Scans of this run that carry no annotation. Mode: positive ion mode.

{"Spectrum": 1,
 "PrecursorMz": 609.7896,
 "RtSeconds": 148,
 "mz_array": [84.045,110.074,120.080,129.102,147.114,156.077,167.081,169.133,181.099,185.092,195.077,196.060,213.087,215.139,216.141,217.133,218.136,226.156,227.108,229.120,241.080,244.127,244.165,245.129,245.169,259.073,277.085,278.087,292.127,310.136,338.135,391.232,455.211,488.286,489.289,521.209],
 "intensity_array": [2,2,2,5,6,2,5,4,2,3,6,7,9,100,9,14,4,5,2,3,3,3,25,5,6,6,11,3,2,4,4,2,4,11,3,4]}

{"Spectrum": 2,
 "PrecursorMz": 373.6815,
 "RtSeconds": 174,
 "mz_array": [84.045,84.082,115.085,120.081,122.060,129.103,130.087,136.042,139.051,139.086,147.113,148.043,148.116,150.053,167.082,168.085,176.038,178.050,181.096,195.077,196.081,206.105,209.130,217.134,218.138,226.156,227.137,231.080,244.166,245.129,245.168,259.075,264.134,265.137,300.172,328.165],
 "intensity_array": [5,11,3,20,3,19,23,3,4,13,35,7,4,3,67,6,6,23,9,100,13,6,7,47,8,16,7,4,88,8,8,11,31,4,4,6]}

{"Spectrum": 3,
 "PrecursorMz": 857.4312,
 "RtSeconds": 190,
 "mz_array": [155.082,185.166,186.124,213.160,214.120,229.155,230.114,247.128,256.129,284.125,285.127,300.156,301.153,314.171,369.214,370.216,383.193,397.208,398.210,399.217,468.281,496.276,497.276,498.220,593.292,610.318,611.304,612.311,625.317,643.330,644.334,645.334,709.387,710.372,711.374,857.434],
 "intensity_array": [10,3,5,4,5,4,4,6,9,66,9,3,3,6,21,4,3,50,12,4,6,30,9,6,3,6,12,4,4,100,34,9,5,7,3,22]}

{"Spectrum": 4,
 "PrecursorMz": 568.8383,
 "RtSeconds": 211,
 "mz_array": [86.097,115.087,116.071,129.102,133.061,169.134,183.150,197.129,198.124,213.087,214.090,215.139,226.119,227.122,228.170,229.155,230.114,231.117,232.119,242.151,243.135,244.136,311.208,329.181,339.203,340.204,356.218,371.192,440.253,451.220,453.281,468.245,469.246,470.248,553.333,567.311],
 "intensity_array": [3,6,2,8,8,2,5,4,9,21,2,6,40,6,3,2,100,11,2,2,16,2,2,2,21,4,6,3,4,2,2,28,6,2,3,3]}

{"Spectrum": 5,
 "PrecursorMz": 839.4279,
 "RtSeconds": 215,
 "mz_array": [155.081,183.149,211.143,217.133,229.155,230.113,231.102,244.129,245.129,252.134,284.123,326.207,337.224,338.225,365.219,366.221,369.212,387.187,397.209,399.205,440.250,441.250,496.272,497.268,512.286,514.286,577.299,581.345,594.324,595.318,596.318,609.340,610.341,643.332,741.386,821.423],
 "intensity_array": [23,23,11,11,12,36,10,10,24,21,32,10,71,16,72,19,7,10,14,9,12,6,7,5,5,14,11,12,100,59,13,35,14,12,6,11]}

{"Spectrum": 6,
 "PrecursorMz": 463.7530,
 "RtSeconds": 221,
 "mz_array": [84.045,86.096,98.062,120.081,126.055,129.102,148.062,167.118,169.133,181.099,195.113,197.128,198.128,209.091,217.133,218.137,226.118,227.104,233.164,244.095,245.117,246.122,261.158,294.180,314.187,342.180,343.185,358.214,359.214,375.237,413.255,427.269,428.273,441.249,455.263,456.268],
 "intensity_array": [8,6,11,41,12,5,8,9,22,15,26,26,7,13,67,7,8,11,10,5,100,12,7,10,5,42,8,11,6,6,7,19,5,10,32,8]}

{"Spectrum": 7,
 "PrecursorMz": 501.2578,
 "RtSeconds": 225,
 "mz_array": [86.098,110.072,120.081,127.085,129.101,133.061,136.076,155.082,172.111,173.128,183.149,188.108,204.138,211.147,213.087,217.132,218.137,226.117,229.152,230.114,231.115,233.127,240.170,245.128,252.134,261.123,269.160,301.189,302.148,318.143,337.223,338.226,340.159,365.217,399.203,408.192],
 "intensity_array": [6,6,14,10,7,14,24,54,6,9,39,8,12,5,38,29,7,6,7,100,15,15,14,16,18,18,7,10,6,7,26,9,6,10,8,7]}

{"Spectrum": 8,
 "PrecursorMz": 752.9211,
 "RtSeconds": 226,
 "mz_array": [147.078,169.134,173.128,183.148,201.124,211.144,215.139,216.141,226.119,229.155,230.112,244.129,245.130,308.195,313.177,316.186,326.206,340.161,409.242,410.233,425.248,426.247,440.250,453.244,454.243,522.266,523.262,537.302,540.276,620.339,635.348,636.336,638.347,639.349,653.359,654.359],
 "intensity_array": [7,7,7,7,7,6,100,12,30,21,12,49,8,7,10,13,10,37,8,7,9,7,10,28,7,9,6,7,7,7,10,8,19,8,16,10]}

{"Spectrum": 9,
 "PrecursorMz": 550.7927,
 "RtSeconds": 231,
 "mz_array": [120.080,127.087,133.061,136.076,137.079,155.082,156.085,169.134,183.150,184.152,211.144,213.087,214.091,217.133,218.137,224.139,230.114,231.117,235.144,236.146,240.171,245.128,246.131,252.134,253.138,261.122,263.139,268.167,269.162,337.223,338.227,360.191,365.218,366.220,399.202,484.289],
 "intensity_array": [2,3,8,32,3,34,3,2,26,4,5,22,2,24,4,3,100,11,20,3,9,15,2,17,3,3,10,2,2,34,8,3,19,6,8,3]}

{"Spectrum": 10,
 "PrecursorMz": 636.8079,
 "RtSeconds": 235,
 "mz_array": [116.072,120.081,159.075,166.053,167.081,169.133,183.148,185.092,185.164,187.070,197.128,201.134,211.142,212.103,212.146,213.159,215.138,217.130,229.154,230.116,230.158,244.127,245.123,257.127,265.120,309.143,310.211,311.215,314.147,326.206,409.282,425.273,427.259,440.247,534.217,583.322],
 "intensity_array": [8,13,7,7,12,24,14,8,11,5,18,7,15,13,6,17,11,9,100,7,15,10,7,7,7,7,24,5,9,8,6,7,8,6,10,6]}

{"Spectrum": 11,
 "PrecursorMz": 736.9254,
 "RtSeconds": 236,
 "mz_array": [110.071,116.070,132.079,169.132,183.112,183.148,197.128,200.139,201.135,211.143,212.102,213.123,214.127,215.133,217.131,228.134,229.154,230.115,244.131,257.126,263.133,296.199,308.195,312.191,326.205,327.206,331.161,368.202,409.247,411.202,440.246,537.303,620.337,621.338,638.348,639.347],
 "intensity_array": [3,8,2,3,2,6,5,9,4,6,3,100,13,5,4,2,14,7,6,8,2,2,5,3,8,2,2,2,4,2,2,3,3,3,6,3]}

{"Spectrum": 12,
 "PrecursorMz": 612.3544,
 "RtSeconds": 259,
 "mz_array": [101.069,116.070,120.083,136.078,155.082,171.150,183.111,183.149,197.129,199.108,199.142,209.090,213.122,215.140,217.135,223.154,227.100,229.120,229.152,230.157,244.133,245.116,252.132,261.134,283.129,298.208,326.205,342.182,343.189,344.180,358.204,427.266,455.257,456.266,486.269,583.327],
 "intensity_array": [35,35,55,36,37,74,32,82,36,42,100,30,31,31,44,29,48,43,83,30,33,85,34,86,40,31,38,67,46,89,29,43,31,36,29,94]}

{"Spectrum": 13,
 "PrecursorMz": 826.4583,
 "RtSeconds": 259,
 "mz_array": [120.080,169.132,197.128,199.107,217.131,227.103,228.104,229.118,229.153,230.114,244.128,245.126,247.127,296.195,298.174,326.206,331.160,342.180,344.182,345.183,395.265,397.241,430.229,454.227,455.262,456.274,496.311,555.328,583.323,584.324,626.350,627.346,682.396,707.408,725.418,726.417],
 "intensity_array": [8,12,19,26,10,47,8,18,13,46,18,18,12,29,9,9,20,18,100,21,17,13,10,8,18,8,11,10,53,20,16,8,9,21,36,13]}

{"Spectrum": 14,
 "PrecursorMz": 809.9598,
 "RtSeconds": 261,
 "mz_array": [116.071,126.055,169.131,183.150,195.113,197.127,200.139,201.139,211.144,213.089,213.123,215.140,217.129,229.154,230.111,244.129,244.164,245.113,263.138,264.141,296.197,308.197,325.186,326.207,327.204,360.191,361.192,362.198,384.225,391.240,409.249,440.245,459.256,537.301,583.313,638.349],
 "intensity_array": [3,3,6,6,6,3,11,3,3,3,3,3,3,7,4,3,3,3,40,11,4,5,3,6,3,100,23,6,2,3,4,3,3,3,3,9]}

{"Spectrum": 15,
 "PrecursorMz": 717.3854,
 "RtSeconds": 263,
 "mz_array": [120.080,169.134,170.137,195.113,197.129,209.093,217.134,229.155,244.128,245.114,246.117,268.200,292.127,296.195,310.139,311.146,342.180,343.184,358.213,381.211,382.216,409.207,410.212,427.270,428.273,455.265,456.267,472.290,480.280,486.270,508.275,509.277,555.324,583.322,584.324,607.344],
 "intensity_array": [13,34,6,5,16,5,9,10,6,100,11,6,11,10,25,7,15,7,8,29,7,46,14,12,5,17,5,10,16,6,30,11,8,40,13,8]}

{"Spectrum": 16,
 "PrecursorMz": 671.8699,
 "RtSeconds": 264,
 "mz_array": [116.071,120.085,129.104,136.073,169.132,183.148,195.108,197.128,200.139,201.126,211.143,213.086,215.142,217.129,227.104,229.155,230.112,230.157,236.105,244.128,245.123,286.175,296.153,296.197,300.149,319.136,326.172,326.205,341.180,342.178,343.183,344.176,360.195,455.219,583.329,669.347],
 "intensity_array": [75,27,34,39,40,61,28,57,31,59,54,25,51,29,38,100,32,34,31,86,27,26,27,42,29,33,38,58,27,33,35,44,27,35,40,36]}

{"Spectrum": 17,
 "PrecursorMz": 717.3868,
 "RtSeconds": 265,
 "mz_array": [120.079,155.083,169.133,183.147,197.128,199.107,211.145,213.125,215.141,217.130,229.154,230.112,244.128,245.114,246.114,249.136,255.113,268.198,277.122,283.106,292.125,310.140,326.208,342.178,381.212,382.209,409.208,410.209,455.265,456.270,486.277,508.272,555.326,583.320,584.324,607.334],
 "intensity_array": [19,14,38,23,13,16,16,13,13,15,69,20,26,100,15,14,30,13,13,22,18,29,29,34,36,13,38,22,18,13,14,42,13,42,19,14]}

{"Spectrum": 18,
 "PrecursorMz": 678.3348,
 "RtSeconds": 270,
 "mz_array": [86.095,116.071,155.084,183.149,184.153,197.126,211.144,212.147,215.137,227.106,229.153,230.114,230.155,240.046,244.127,245.120,258.061,259.063,284.126,307.123,325.140,326.143,326.206,327.145,327.208,328.202,344.181,353.133,354.137,450.189,451.192,563.272,564.272,676.320,676.367,678.328],
 "intensity_array": [2,14,2,53,4,2,48,6,2,2,13,6,4,7,4,3,19,2,2,2,100,23,23,3,5,2,2,47,10,10,5,6,3,2,2,5]}

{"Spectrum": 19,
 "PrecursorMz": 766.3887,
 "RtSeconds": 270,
 "mz_array": [116.071,120.081,130.063,183.149,195.115,211.139,215.140,226.114,227.098,229.155,230.152,244.128,245.112,255.109,259.124,260.124,263.138,283.129,296.203,326.206,342.189,356.176,357.179,384.170,385.168,441.191,442.192,538.239,539.241,584.319,651.332,669.336,670.336,671.339,747.381,766.387],
 "intensity_array": [9,9,9,12,7,7,8,9,9,32,7,17,13,8,47,8,8,8,7,19,7,100,22,52,10,11,8,14,9,7,8,35,12,7,7,94]}

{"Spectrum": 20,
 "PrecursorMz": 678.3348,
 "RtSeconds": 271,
 "mz_array": [86.098,110.070,116.071,121.089,183.149,184.151,211.144,212.147,227.109,229.154,230.112,230.156,240.051,244.129,245.120,258.061,259.062,325.140,325.212,326.142,326.206,327.148,327.208,344.180,353.135,353.192,354.137,355.141,450.185,451.189,452.188,535.278,563.271,564.277,676.358,678.335],
 "intensity_array": [3,1,10,2,54,6,58,6,3,11,2,4,8,4,2,13,3,100,2,18,20,4,4,2,48,2,11,3,10,3,2,4,6,2,2,3]}

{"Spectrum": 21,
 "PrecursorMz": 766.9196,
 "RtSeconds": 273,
 "mz_array": [120.080,169.133,197.128,199.108,211.142,217.134,227.103,229.119,229.153,245.126,247.128,268.201,292.127,310.138,311.140,342.181,344.180,345.184,381.213,382.214,409.207,410.210,427.275,455.266,472.289,480.281,481.283,486.267,508.276,509.279,555.330,583.324,584.324,585.326,607.346,682.386],
 "intensity_array": [11,53,15,24,9,10,46,15,15,18,10,10,14,22,11,17,76,15,49,11,100,23,10,23,13,24,9,10,71,20,14,59,23,9,19,12]}

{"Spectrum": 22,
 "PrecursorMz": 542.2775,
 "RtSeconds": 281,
 "mz_array": [115.086,116.068,120.079,129.104,136.076,138.126,141.100,155.082,183.148,187.108,188.146,211.141,213.087,217.134,227.114,229.154,233.136,245.128,252.133,255.116,261.130,266.129,274.161,280.133,283.104,284.158,285.195,292.130,310.130,312.155,337.224,367.157,380.185,399.195,447.219,475.218],
 "intensity_array": [31,28,40,40,100,36,37,70,63,61,54,33,73,84,19,72,33,34,25,23,26,76,22,21,21,45,56,22,21,37,51,27,20,20,37,27]}

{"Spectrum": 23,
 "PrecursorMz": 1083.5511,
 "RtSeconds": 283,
 "mz_array": [183.149,187.107,211.141,227.105,229.156,230.113,244.128,252.137,269.157,337.223,344.179,358.197,360.190,365.216,366.219,457.199,475.214,480.307,531.295,572.265,577.294,581.346,582.347,583.321,609.337,676.361,691.324,719.331,772.396,773.400,839.426,984.491,1055.563,1056.556,1066.547,1083.548],
 "intensity_array": [6,7,8,6,8,7,6,6,5,10,6,5,5,20,7,5,10,6,6,6,8,6,7,10,9,10,6,11,6,6,13,7,10,9,7,100]}

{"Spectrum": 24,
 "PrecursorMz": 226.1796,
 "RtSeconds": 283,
 "mz_array": [84.084,85.064,91.052,98.054,98.123,100.078,110.073,114.961,115.061,116.052,120.043,128.120,130.089,131.047,136.938,140.052,141.054,149.133,155.063,156.067,156.092,159.073,163.114,167.060,167.100,168.063,179.056,181.073,182.053,185.070,186.052,186.077,187.051,194.071,195.052,213.065],
 "intensity_array": [29,12,10,9,9,9,11,8,10,9,10,11,10,9,13,53,15,11,10,8,8,10,12,100,16,18,10,18,9,69,9,21,9,9,18,27]}

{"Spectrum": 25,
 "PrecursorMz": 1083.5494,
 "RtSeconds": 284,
 "mz_array": [120.080,169.138,183.150,187.107,211.143,213.086,227.101,230.109,230.129,230.158,235.118,244.132,245.116,253.123,312.155,326.195,338.222,344.179,365.218,366.235,383.227,399.204,423.234,447.224,473.276,475.219,505.223,514.295,578.315,609.342,610.353,719.330,839.424,1055.555,1056.566,1083.543],
 "intensity_array": [7,7,8,9,9,8,11,7,7,12,8,6,11,7,8,7,8,17,11,7,7,8,7,8,7,9,8,6,10,24,10,22,7,15,11,100]}

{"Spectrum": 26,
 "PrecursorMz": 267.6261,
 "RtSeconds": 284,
 "mz_array": [84.043,84.081,91.058,93.076,95.085,96.082,98.026,103.053,104.064,107.060,107.091,109.067,110.071,121.062,129.103,131.047,140.049,156.078,160.123,166.050,167.059,168.063,174.983,181.075,185.070,195.059,209.101,211.107,212.080,213.066,223.152,227.110,241.114,251.113,262.137,263.122],
 "intensity_array": [5,7,5,5,5,5,5,5,5,6,5,5,52,7,7,6,25,6,5,8,100,22,5,7,46,9,10,6,15,7,8,6,5,6,8,8]}

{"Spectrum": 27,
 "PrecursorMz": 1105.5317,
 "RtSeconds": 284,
 "mz_array": [169.098,199.104,227.101,229.114,229.154,230.115,243.125,244.129,245.112,247.128,255.102,263.133,290.099,326.212,341.194,344.183,345.188,365.218,569.903,573.315,583.325,584.303,622.319,638.338,720.318,725.332,926.495,926.513,927.468,927.506,1032.604,1033.593,1047.507,1084.555,1085.557,1105.533],
 "intensity_array": [6,8,7,8,19,11,6,6,8,8,7,7,7,17,6,32,9,6,6,7,18,6,8,8,7,6,8,11,8,8,8,6,6,7,10,100]}

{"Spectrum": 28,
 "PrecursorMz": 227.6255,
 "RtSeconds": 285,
 "mz_array": [82.069,84.077,86.099,120.076,125.071,126.969,127.082,128.050,129.050,130.091,131.086,133.062,133.103,134.981,136.083,136.101,139.084,140.047,141.048,144.053,164.142,167.060,168.063,181.094,185.070,186.071,193.069,195.078,196.838,198.084,201.066,209.153,212.069,214.077,224.080,226.081],
 "intensity_array": [13,10,13,10,18,12,9,10,8,8,9,10,11,10,10,9,9,15,10,8,9,100,22,11,52,25,9,15,8,11,15,9,8,11,9,11]}

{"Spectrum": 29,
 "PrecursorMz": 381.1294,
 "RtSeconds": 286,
 "mz_array": [82.062,84.079,91.060,94.074,97.995,102.058,104.050,110.070,111.089,119.094,129.097,130.064,130.090,150.138,156.081,173.077,187.067,192.140,196.086,198.125,212.101,213.032,213.065,232.103,235.123,239.085,250.130,262.109,277.161,282.154,294.165,304.194,337.173,359.663,362.148,381.128],
 "intensity_array": [7,7,7,6,6,7,6,9,7,7,11,8,11,9,9,7,6,16,8,9,7,6,8,7,8,8,6,6,7,6,7,7,9,7,8,100]}

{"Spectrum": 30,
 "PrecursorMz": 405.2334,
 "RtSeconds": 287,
 "mz_array": [110.071,112.112,129.105,130.065,147.076,158.057,167.153,169.076,169.132,195.148,211.123,211.180,212.118,213.165,214.119,215.123,223.144,224.145,227.100,229.133,230.141,232.132,239.174,243.148,244.129,293.189,294.190,296.207,307.078,320.194,324.205,325.210,342.216,352.199,370.207,391.271],
 "intensity_array": [4,3,3,15,12,11,3,4,4,11,10,13,3,4,100,15,26,3,10,12,3,7,6,13,12,9,5,4,3,4,11,6,10,5,4,7]}

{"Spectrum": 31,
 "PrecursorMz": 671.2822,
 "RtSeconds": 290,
 "mz_array": [120.080,129.101,183.148,185.069,195.114,213.099,229.156,230.159,250.095,251.100,252.077,253.080,259.120,265.121,268.105,269.110,278.092,279.097,296.102,297.104,317.142,326.209,361.126,362.125,376.191,377.216,399.110,425.127,426.129,427.111,443.128,444.141,607.278,621.264,622.373,671.272],
 "intensity_array": [15,20,15,9,12,10,45,10,17,10,100,15,9,9,30,14,87,29,85,20,11,9,10,8,15,10,12,38,17,9,22,16,17,9,9,22]}

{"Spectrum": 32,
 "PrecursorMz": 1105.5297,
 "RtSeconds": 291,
 "mz_array": [84.047,102.056,129.109,144.045,148.062,199.107,211.141,227.100,229.154,230.109,244.124,284.141,285.194,344.179,359.163,360.189,383.226,428.782,439.293,450.191,548.288,577.302,584.326,682.399,683.407,738.804,754.348,799.032,804.397,831.873,885.419,1024.704,1083.968,1084.553,1103.570,1105.530],
 "intensity_array": [6,7,6,7,6,7,16,13,13,13,8,8,7,9,8,11,16,6,7,9,8,7,8,7,6,7,7,6,9,7,6,6,7,11,12,100]}

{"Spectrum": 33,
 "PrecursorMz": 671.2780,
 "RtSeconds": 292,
 "mz_array": [110.070,120.081,155.081,181.067,183.146,188.143,201.123,213.119,215.133,227.105,229.155,230.111,245.117,250.092,252.076,253.080,265.091,268.112,269.110,277.178,278.091,279.094,284.128,296.101,297.104,314.177,326.202,337.214,425.127,426.129,443.136,488.300,598.250,599.247,600.250,616.274],
 "intensity_array": [14,16,10,11,16,14,10,13,10,13,50,12,11,18,84,14,14,42,15,13,100,10,13,44,20,13,10,10,32,17,24,10,15,13,20,10]}

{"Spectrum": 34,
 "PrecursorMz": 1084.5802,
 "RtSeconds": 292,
 "mz_array": [155.082,227.103,228.117,229.154,245.118,308.195,339.220,341.197,344.181,345.185,365.215,388.201,409.238,453.279,454.225,472.245,472.286,475.215,519.286,565.322,577.297,583.326,609.346,610.354,619.342,630.304,638.350,639.361,676.368,848.448,926.488,927.503,1032.595,1033.610,1055.557,1071.484],
 "intensity_array": [12,18,12,11,15,17,13,12,100,26,18,12,16,14,17,13,25,13,17,13,16,44,21,14,14,11,21,13,16,14,27,15,24,17,13,11]}

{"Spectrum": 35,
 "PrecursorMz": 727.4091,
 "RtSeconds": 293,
 "mz_array": [110.076,116.070,120.079,130.053,136.082,147.117,155.081,183.148,196.136,199.107,211.147,213.090,217.117,226.120,227.103,229.154,230.114,243.134,244.093,244.130,261.134,273.129,288.122,289.130,301.110,324.127,326.173,344.183,360.186,386.187,399.197,485.303,548.200,561.746,581.248,584.330],
 "intensity_array": [11,15,15,13,11,10,18,32,10,19,12,13,17,11,11,100,25,12,13,11,63,11,11,51,11,14,13,18,12,21,14,13,12,13,14,12]}

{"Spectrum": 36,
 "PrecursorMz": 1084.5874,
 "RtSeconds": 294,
 "mz_array": [120.078,169.099,197.128,199.106,211.141,215.140,229.121,229.156,230.115,245.137,246.132,256.107,280.198,326.209,327.176,337.222,342.177,344.179,365.217,427.256,449.175,454.238,455.207,455.268,583.322,609.337,620.322,630.304,638.339,719.306,719.343,926.496,927.503,1032.622,1034.607,1069.562],
 "intensity_array": [20,22,22,23,28,29,21,30,21,18,22,18,18,27,19,21,30,100,31,24,20,35,21,21,61,30,18,18,28,19,23,26,23,22,23,19]}

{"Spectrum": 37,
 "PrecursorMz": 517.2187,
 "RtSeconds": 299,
 "mz_array": [86.095,110.072,120.080,129.103,164.045,169.077,186.095,186.120,187.062,192.043,206.088,209.097,229.104,231.121,233.088,257.104,261.078,262.085,263.073,275.112,275.173,276.115,279.092,289.070,307.080,307.134,308.090,314.163,331.084,346.157,361.195,365.260,374.160,375.162,376.167,402.149],
 "intensity_array": [5,3,3,8,4,3,3,3,6,3,3,3,6,7,3,13,17,6,3,15,3,3,8,5,18,3,4,3,3,3,3,3,100,38,4,4]}

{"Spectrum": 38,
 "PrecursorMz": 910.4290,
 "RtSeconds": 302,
 "mz_array": [120.083,130.091,156.079,179.081,183.154,200.092,213.085,226.159,229.151,230.114,271.145,291.121,298.175,315.100,326.203,341.189,360.195,365.952,383.222,389.142,404.165,406.210,428.206,439.267,479.124,570.325,583.325,594.303,649.344,649.764,650.296,684.676,717.388,797.338,798.362,910.427],
 "intensity_array": [6,4,5,5,5,4,6,4,8,11,5,5,5,5,9,6,6,5,5,4,4,7,6,5,6,4,6,6,5,4,6,5,5,9,5,100]}

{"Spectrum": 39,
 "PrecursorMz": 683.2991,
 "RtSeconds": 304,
 "mz_array": [84.086,101.075,110.071,118.078,140.143,145.104,183.147,184.119,186.120,187.073,197.125,212.083,213.066,217.126,226.108,229.156,230.114,244.135,259.168,264.113,281.152,296.101,298.216,306.091,324.099,325.102,326.106,383.754,437.182,438.180,455.256,456.255,456.306,512.190,562.185,586.232],
 "intensity_array": [8,12,15,10,10,8,8,8,7,7,6,8,12,8,6,13,9,10,7,8,7,37,6,7,100,24,7,6,21,8,8,7,7,8,7,8]}

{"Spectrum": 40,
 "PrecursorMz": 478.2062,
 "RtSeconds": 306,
 "mz_array": [84.083,105.034,106.038,108.056,110.070,114.051,116.070,117.072,130.068,146.036,163.065,166.123,169.075,185.065,186.101,187.108,203.130,212.125,222.065,228.107,231.122,232.124,233.132,239.090,240.078,250.060,251.061,254.160,259.118,267.087,268.071,279.088,335.149,336.152,363.139,478.206],
 "intensity_array": [4,100,5,9,6,4,13,4,5,5,4,4,4,4,10,5,4,27,7,4,67,9,3,8,7,13,7,4,7,20,25,9,91,18,9,61]}

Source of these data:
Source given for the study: environmental samples
MS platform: maXis
Preparation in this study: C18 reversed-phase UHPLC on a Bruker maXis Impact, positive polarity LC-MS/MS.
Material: bacterial isolate
Setting: cave
Study: Cave Bacteria Metabolic Profiling
Keywords: Cave Bacteria
Repository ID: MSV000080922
